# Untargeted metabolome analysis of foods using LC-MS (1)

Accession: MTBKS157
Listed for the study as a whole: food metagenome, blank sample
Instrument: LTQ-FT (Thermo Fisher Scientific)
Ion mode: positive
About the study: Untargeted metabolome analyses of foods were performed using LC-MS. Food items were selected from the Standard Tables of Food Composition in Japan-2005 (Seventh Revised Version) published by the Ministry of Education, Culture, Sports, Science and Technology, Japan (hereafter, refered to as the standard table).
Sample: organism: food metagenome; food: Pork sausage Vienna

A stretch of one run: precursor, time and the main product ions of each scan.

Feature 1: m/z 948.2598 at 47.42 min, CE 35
M/Z, Relative intensity
657.483, 0.19
666.325, 0.14
721.463, 0.14
812.681, 0.18
846.048, 0.49
865.035, 0.41
880.546, 0.38
909.519, 1.00
919.621, 0.30
926.010, 0.44
928.336, 0.61
929.128, 0.13
934.634, 0.14

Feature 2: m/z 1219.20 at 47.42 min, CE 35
M/Z, Relative intensity
829.782, 0.07
919.895, 0.05
940.466, 0.14
941.199, 0.06
972.668, 0.08
976.533, 0.08
977.263, 0.06
985.796, 0.21
986.698, 0.07
1000.719, 0.06
1009.333, 0.08
1030.155, 0.07
1042.869, 0.16
1121.842, 0.10
1124.720, 0.09
1134.754, 0.98
1135.631, 0.07
1144.782, 0.13
1146.516, 0.20
1148.858, 0.79
1157.061, 0.09
1159.014, 1.00
1169.084, 0.91
1173.639, 0.19
1185.096, 0.12
1192.228, 0.06
1197.467, 0.06
1199.691, 0.06

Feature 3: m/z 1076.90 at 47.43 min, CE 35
M/Z, Relative intensity
350.261, 0.14
441.199, 0.14
571.135, 0.12
678.296, 0.15
714.923, 0.13
788.940, 0.18
815.576, 0.11
840.017, 0.14
872.979, 0.14
896.311, 0.16
918.945, 0.27
930.272, 0.18
936.693, 0.50
947.662, 0.17
978.536, 0.16
985.699, 0.27
994.507, 0.13
1002.708, 0.38
1003.326, 0.92
1015.140, 0.48
1016.498, 0.13
1024.193, 0.62
1025.557, 0.73
1026.171, 0.21
1032.645, 0.91
1033.282, 1.00
1058.550, 0.24
1065.515, 0.64

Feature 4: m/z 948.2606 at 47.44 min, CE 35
M/Z, Relative intensity
355.309, 0.20
545.432, 0.15
641.289, 0.17
813.019, 0.18
814.589, 0.18
832.316, 0.51
880.484, 1.00
882.750, 0.97
887.103, 0.28
901.502, 0.46
903.908, 0.15
919.289, 0.17
927.583, 0.58

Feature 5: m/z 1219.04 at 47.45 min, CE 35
M/Z, Relative intensity
940.570, 0.28
976.577, 0.06
977.513, 0.15
985.586, 0.37
986.304, 0.19
1000.335, 0.07
1100.870, 0.09
1124.376, 0.41
1132.018, 0.17
1134.557, 0.71
1146.023, 0.12
1149.034, 0.29
1152.545, 0.15
1153.960, 0.12
1156.385, 0.17
1159.032, 1.00
1160.011, 0.10
1166.416, 0.10
1169.031, 0.75
1169.739, 0.07
1170.617, 0.06
1171.875, 0.15
1173.529, 0.31
1175.731, 0.06
1179.805, 0.27
1189.825, 0.15
1192.816, 0.19
1202.736, 0.07

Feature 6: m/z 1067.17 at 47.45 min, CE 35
M/Z, Relative intensity
350.260, 0.07
525.541, 0.07
555.316, 0.07
818.092, 0.09
842.402, 0.14
928.183, 0.06
940.735, 0.13
956.339, 0.13
977.378, 0.07
984.321, 0.20
985.127, 0.18
986.122, 0.17
987.529, 0.08
990.940, 0.24
993.052, 1.00
994.122, 0.15
1003.658, 0.15
1004.613, 0.17
1005.536, 0.26
1006.210, 0.23
1014.202, 0.25
1023.418, 0.13
1029.957, 0.09
1033.093, 0.06
1033.797, 0.14
1039.164, 0.14
1043.325, 0.47
1046.363, 0.09

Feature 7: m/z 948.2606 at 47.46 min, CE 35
M/Z, Relative intensity
812.659, 0.75
832.519, 0.16
838.376, 0.14
880.764, 0.20
882.688, 0.94
887.453, 0.17
901.648, 1.00
910.821, 0.21
925.610, 0.37
931.855, 0.27

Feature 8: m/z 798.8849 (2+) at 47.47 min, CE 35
M/Z, Relative intensity
272.151, 0.17
458.248, 0.27
600.237, 0.16
613.265, 0.53
631.643, 0.37
653.361, 0.15
670.431, 0.16
690.832, 0.42
702.292, 0.23
752.464, 0.34
754.367, 0.13
768.346, 0.19
769.100, 0.30
774.245, 0.18
843.576, 0.56
894.530, 1.00
925.969, 0.20
932.454, 0.20
934.027, 0.30
984.566, 0.59
1002.597, 0.24
1007.117, 0.15
1040.640, 0.56
1107.060, 0.37
1114.854, 0.21
1146.039, 0.16
1148.731, 0.19
1421.709, 0.15

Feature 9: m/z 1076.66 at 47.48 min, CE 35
M/Z, Relative intensity
351.342, 0.04
356.139, 0.06
491.356, 0.07
602.146, 0.08
611.225, 0.10
772.391, 0.06
804.554, 0.12
815.493, 0.08
829.078, 0.10
854.663, 0.29
872.469, 0.05
888.160, 0.20
900.809, 0.46
925.480, 0.04
954.680, 0.23
960.231, 0.07
976.044, 0.05
978.234, 0.21
980.764, 0.05
986.171, 0.05
998.980, 0.17
999.848, 0.06
1010.260, 0.48
1024.025, 1.00
1035.853, 0.13
1052.952, 0.06
1058.517, 0.07
1065.724, 0.50

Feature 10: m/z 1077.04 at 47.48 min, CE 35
M/Z, Relative intensity
665.877, 0.21
701.525, 0.09
849.329, 0.16
891.986, 0.10
936.237, 0.20
940.684, 0.17
960.883, 0.24
966.712, 0.18
975.202, 0.20
976.971, 0.10
980.383, 0.24
994.203, 0.37
1001.555, 0.13
1002.667, 1.00
1008.870, 0.46
1015.428, 0.22
1016.452, 0.38
1017.109, 0.11
1021.108, 0.33
1023.985, 0.59
1026.583, 0.31
1031.893, 0.62
1032.930, 0.64
1033.754, 0.17
1034.890, 0.12
1056.240, 0.10
1058.372, 0.11
1065.166, 0.31

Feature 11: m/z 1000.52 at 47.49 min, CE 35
M/Z, Relative intensity
688.254, 0.05
819.741, 0.07
869.805, 0.08
904.798, 1.00
911.247, 0.43
954.988, 0.08

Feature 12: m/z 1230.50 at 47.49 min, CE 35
M/Z, Relative intensity
591.266, 0.09
650.024, 0.06
887.764, 0.08
895.089, 0.04
960.704, 0.26
963.718, 0.05
1000.591, 0.07
1025.828, 0.15
1066.219, 0.04
1135.922, 1.00
1137.594, 0.06
1146.092, 0.31
1149.359, 0.09
1153.571, 0.04
1170.534, 0.66
1172.422, 0.11
1180.495, 0.54
1186.516, 0.26
1203.957, 0.08
1216.071, 0.20

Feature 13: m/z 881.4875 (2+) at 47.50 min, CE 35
M/Z, Relative intensity
439.436, 0.12
637.730, 0.05
648.372, 0.23
649.361, 0.07
665.512, 0.30
666.391, 0.06
762.520, 0.07
775.526, 0.10
816.602, 0.05
842.537, 0.06
863.892, 0.11
864.679, 0.05
866.716, 0.07
940.201, 0.07
943.063, 0.15
954.486, 0.06
987.653, 0.06
994.120, 0.06
1000.447, 0.06
1097.611, 1.00
1098.686, 0.55
1099.787, 0.06
1141.255, 0.08
1210.773, 0.22
1211.798, 0.09
1323.864, 0.12
1324.792, 0.21
1422.799, 0.06

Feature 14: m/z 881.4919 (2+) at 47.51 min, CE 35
M/Z, Relative intensity
439.341, 0.08
535.311, 0.06
552.391, 0.10
631.420, 0.05
637.446, 0.05
648.510, 0.20
649.565, 0.07
665.415, 0.27
666.423, 0.05
775.474, 0.09
863.969, 0.06
864.863, 0.04
943.539, 0.08
987.548, 0.05
1025.071, 0.04
1097.694, 1.00
1098.642, 0.61
1099.647, 0.07
1210.750, 0.36
1211.767, 0.18
1323.828, 0.12
1324.935, 0.10
1538.031, 0.05

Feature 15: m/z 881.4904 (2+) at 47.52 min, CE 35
M/Z, Relative intensity
439.290, 0.08
535.392, 0.05
552.327, 0.09
637.561, 0.05
648.373, 0.23
665.409, 0.21
775.490, 0.09
816.297, 0.05
863.752, 0.05
864.637, 0.05
1097.624, 1.00
1098.680, 0.30
1210.737, 0.39
1211.756, 0.13
1323.783, 0.15
1324.750, 0.05

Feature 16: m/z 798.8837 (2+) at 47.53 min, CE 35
M/Z, Relative intensity
472.192, 0.11
576.216, 0.06
591.496, 0.26
613.315, 0.35
636.588, 0.11
670.497, 0.06
706.017, 0.09
737.523, 0.11
747.191, 0.10
749.077, 0.09
752.813, 1.00
762.893, 0.13
765.430, 0.12
768.544, 0.28
770.917, 0.21
853.314, 0.09
862.414, 0.07
911.039, 0.12
924.349, 0.21
926.028, 0.24
940.335, 0.18
965.517, 0.23
982.492, 0.07
984.463, 0.39
997.334, 0.14
1062.828, 0.10
1097.848, 0.09
1154.824, 0.38

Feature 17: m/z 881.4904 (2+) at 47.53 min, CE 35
M/Z, Relative intensity
439.195, 0.10
440.278, 0.05
535.292, 0.06
552.280, 0.11
553.377, 0.05
620.573, 0.05
648.413, 0.25
649.424, 0.07
665.484, 0.26
666.453, 0.09
816.355, 0.04
860.726, 0.05
864.758, 0.13
943.139, 0.08
944.713, 0.06
957.604, 0.05
1004.208, 0.06
1097.622, 0.72
1098.652, 1.00
1099.717, 0.23
1210.927, 0.23
1211.828, 0.31
1212.826, 0.08
1323.993, 0.13
1324.976, 0.12

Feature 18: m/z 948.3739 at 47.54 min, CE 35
M/Z, Relative intensity
657.692, 0.31
863.128, 0.17
880.466, 0.19
882.915, 1.00
893.905, 0.44
901.329, 0.35
901.933, 0.18
903.924, 0.19
909.570, 0.27
926.017, 0.31
928.209, 0.54

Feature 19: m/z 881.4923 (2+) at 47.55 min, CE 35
M/Z, Relative intensity
439.331, 0.06
552.438, 0.14
648.485, 0.30
649.518, 0.05
665.347, 0.25
666.526, 0.11
760.360, 0.07
775.664, 0.09
816.972, 0.08
834.272, 0.05
853.338, 0.05
864.213, 0.10
1097.625, 1.00
1098.731, 0.65
1099.672, 0.09
1178.153, 0.07
1210.720, 0.43
1211.706, 0.28
1212.837, 0.13
1323.776, 0.11
1324.964, 0.08
1474.695, 0.07
1475.875, 0.04
1536.936, 0.05

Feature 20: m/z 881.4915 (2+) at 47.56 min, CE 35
M/Z, Relative intensity
439.402, 0.05
535.165, 0.07
552.270, 0.10
631.471, 0.05
648.435, 0.18
665.444, 0.26
775.581, 0.06
816.193, 0.07
864.073, 0.08
864.752, 0.06
987.479, 0.04
1097.612, 1.00
1098.582, 0.27
1210.711, 0.41
1211.905, 0.10
1323.759, 0.20
1324.872, 0.06

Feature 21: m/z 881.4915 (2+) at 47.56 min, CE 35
M/Z, Relative intensity
439.329, 0.13
535.390, 0.07
552.412, 0.11
553.373, 0.04
631.551, 0.06
648.389, 0.27
649.512, 0.07
665.420, 0.30
666.519, 0.13
762.372, 0.05
775.658, 0.08
816.711, 0.05
864.417, 0.11
943.547, 0.05
987.518, 0.08
988.520, 0.04
1000.548, 0.04
1097.621, 1.00
1098.668, 0.80
1099.651, 0.21
1210.745, 0.30
1211.749, 0.32
1212.733, 0.11
1270.785, 0.05
1323.835, 0.11
1324.865, 0.16
1325.912, 0.05
1538.052, 0.06

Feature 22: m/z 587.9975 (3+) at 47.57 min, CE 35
M/Z, Relative intensity
323.221, 0.07
388.397, 0.36
436.261, 0.09
472.538, 0.10
492.429, 0.05
494.298, 0.11
495.000, 0.04
528.400, 0.05
544.461, 0.09
549.353, 1.00
549.990, 0.36
552.339, 0.29
553.422, 0.06
606.081, 0.66
648.364, 0.06
665.437, 0.79
666.458, 0.14
737.956, 0.09
775.511, 0.39
776.561, 0.08
816.232, 0.14
819.537, 0.07
943.707, 0.06
987.474, 0.19
988.624, 0.06

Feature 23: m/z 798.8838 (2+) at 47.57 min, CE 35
M/Z, Relative intensity
583.454, 0.11
613.421, 0.46
692.289, 0.07
752.713, 0.14
754.484, 0.16
767.356, 0.06
768.892, 0.22
780.915, 0.07
811.443, 0.29
823.475, 0.14
846.440, 0.11
861.398, 0.06
866.693, 0.07
893.263, 0.05
913.061, 0.07
936.624, 0.08
943.646, 0.06
964.451, 0.08
976.792, 0.05
984.445, 1.00
1000.643, 0.08
1016.692, 0.10
1084.283, 0.06
1089.635, 0.10
1114.332, 0.05
1154.482, 0.27
1228.495, 0.06
1465.589, 0.10

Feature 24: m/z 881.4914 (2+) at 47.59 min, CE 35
M/Z, Relative intensity
439.329, 0.08
535.313, 0.05
552.301, 0.10
648.390, 0.16
665.391, 0.21
775.557, 0.07
864.231, 0.08
987.525, 0.06
1097.682, 1.00
1098.733, 0.29
1210.725, 0.31
1211.830, 0.08
1323.803, 0.15
1324.904, 0.05

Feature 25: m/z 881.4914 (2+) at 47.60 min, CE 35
M/Z, Relative intensity
439.218, 0.09
535.331, 0.09
552.247, 0.11
631.484, 0.05
648.349, 0.25
649.428, 0.08
665.436, 0.23
666.569, 0.09
775.608, 0.07
815.964, 0.04
864.345, 0.13
987.565, 0.08
1000.653, 0.05
1097.685, 1.00
1098.704, 0.65
1099.704, 0.15
1210.761, 0.31
1211.728, 0.20
1212.669, 0.07
1323.803, 0.13
1324.866, 0.11
1325.913, 0.05

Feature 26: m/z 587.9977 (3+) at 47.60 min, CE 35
M/Z, Relative intensity
323.217, 0.07
388.506, 0.31
436.341, 0.06
472.408, 0.12
492.425, 0.06
494.144, 0.09
549.594, 1.00
550.663, 0.05
552.423, 0.15
605.881, 0.22
606.520, 0.21
648.282, 0.08
662.806, 0.05
665.359, 0.50
666.574, 0.11
775.499, 0.23
776.648, 0.10
819.536, 0.11
987.482, 0.11
988.694, 0.06

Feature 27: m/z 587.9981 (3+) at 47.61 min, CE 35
M/Z, Relative intensity
323.134, 0.06
388.348, 0.35
436.440, 0.04
458.743, 0.06
472.429, 0.14
494.178, 0.12
544.369, 0.06
549.401, 1.00
550.182, 0.09
552.359, 0.35
606.042, 0.51
648.318, 0.04
665.385, 0.72
666.487, 0.05
737.911, 0.04
775.541, 0.39
776.615, 0.05
816.091, 0.06
819.444, 0.11
943.550, 0.06
987.607, 0.14
1000.606, 0.04
1097.473, 0.04

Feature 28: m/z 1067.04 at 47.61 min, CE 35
M/Z, Relative intensity
879.328, 0.12
887.110, 0.06
903.739, 0.06
918.407, 0.15
941.524, 0.18
963.144, 0.21
963.836, 0.11
964.492, 0.11
969.833, 0.07
980.940, 0.17
984.147, 1.00
985.664, 0.23
990.631, 0.26
992.792, 0.26
993.534, 0.24
994.165, 0.06
1005.591, 0.94
1006.375, 0.90
1012.137, 0.08
1013.852, 0.33
1014.637, 0.42
1017.571, 0.06
1021.220, 0.14
1023.496, 0.54
1035.670, 0.06
1036.400, 0.06
1041.533, 0.08
1043.389, 0.08

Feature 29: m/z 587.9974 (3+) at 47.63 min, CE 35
M/Z, Relative intensity
388.304, 0.36
436.378, 0.04
472.428, 0.09
492.523, 0.05
494.347, 0.12
544.207, 0.06
549.359, 1.00
549.988, 0.15
552.326, 0.25
605.947, 0.38
606.762, 0.04
648.499, 0.07
665.453, 0.76
737.923, 0.07
775.555, 0.41
776.591, 0.06
816.013, 0.05
819.512, 0.06
987.462, 0.21
1000.809, 0.05

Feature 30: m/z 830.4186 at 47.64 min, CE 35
M/Z, Relative intensity
284.075, 0.18
488.120, 0.06
506.248, 1.00
590.336, 0.08
608.445, 0.22
647.399, 0.25
665.370, 0.19
674.394, 0.62
731.472, 0.05
794.504, 0.06
795.392, 0.04
804.416, 0.09
812.412, 0.22
815.320, 0.09
